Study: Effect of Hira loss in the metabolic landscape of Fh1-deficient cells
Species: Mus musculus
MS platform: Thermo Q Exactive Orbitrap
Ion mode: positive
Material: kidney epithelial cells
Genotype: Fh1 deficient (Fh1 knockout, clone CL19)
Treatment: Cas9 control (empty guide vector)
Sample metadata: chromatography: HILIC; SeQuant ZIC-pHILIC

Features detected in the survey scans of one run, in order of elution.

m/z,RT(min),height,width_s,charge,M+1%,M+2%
80.049,5.53,2.5e5,21,-,-,-
210.113,5.53,2.3e5,9,-,-,-
436.199,5.53,2.2e5,16,-,-,-
94.065,5.53,2.0e5,21,-,-,-
330.177,5.53,2.0e5,21,-,-,-
358.233,5.53,2.0e5,6,-,-,-
422.184,5.55,8.7e5,22,-,-,-
120.090,5.55,7.4e5,15,-,-,-
166.072,5.55,5.4e5,12,-,-,-
448.081,5.55,2.7e5,22,-,-,-
758.220,5.55,2.6e5,60,-,-,-
170.081,5.55,2.5e5,9,-,-,-
127.050,5.55,2.5e5,16,-,-,-
172.110,5.55,2.0e5,13,-,-,-
119.092,5.55,2.0e5,14,-,-,-
193.095,5.55,1.9e5,15,-,-,-
444.086,5.57,7.7e5,25,1,27,106
505.221,5.57,7.6e5,20,1,22,-
421.200,5.57,4.6e5,19,1,21,-
118.092,5.57,3.9e5,16,-,-,-
430.254,5.57,3.1e5,21,-,-,-
786.598,5.57,3.0e5,8,-,-,-
180.159,5.57,2.2e5,28,-,-,-
205.037,5.57,2.0e5,14,-,-,-
224.128,5.57,1.9e5,14,-,-,-
397.171,5.57,1.9e5,17,-,-,-
336.180,5.59,5.2e5,30,-,-,-
339.620,5.59,2.6e5,9,-,-,-
299.160,5.59,2.6e5,8,-,-,-
352.142,5.59,2.5e5,12,-,-,-
438.178,5.61,5.7e5,21,1,13,-
249.185,5.61,2.9e5,18,-,-,-
239.149,5.61,2.6e5,34,-,-,-
130.086,5.63,1.6e6,19,-,-,-
356.217,5.63,9.6e5,19,-,-,-
270.148,5.63,7.4e5,22,-,-,-
119.083,5.63,6.5e5,16,-,-,-
79.125,5.63,5.5e5,15,-,-,-
96.081,5.63,4.4e5,16,-,-,-
215.102,5.63,3.2e5,6,-,-,-
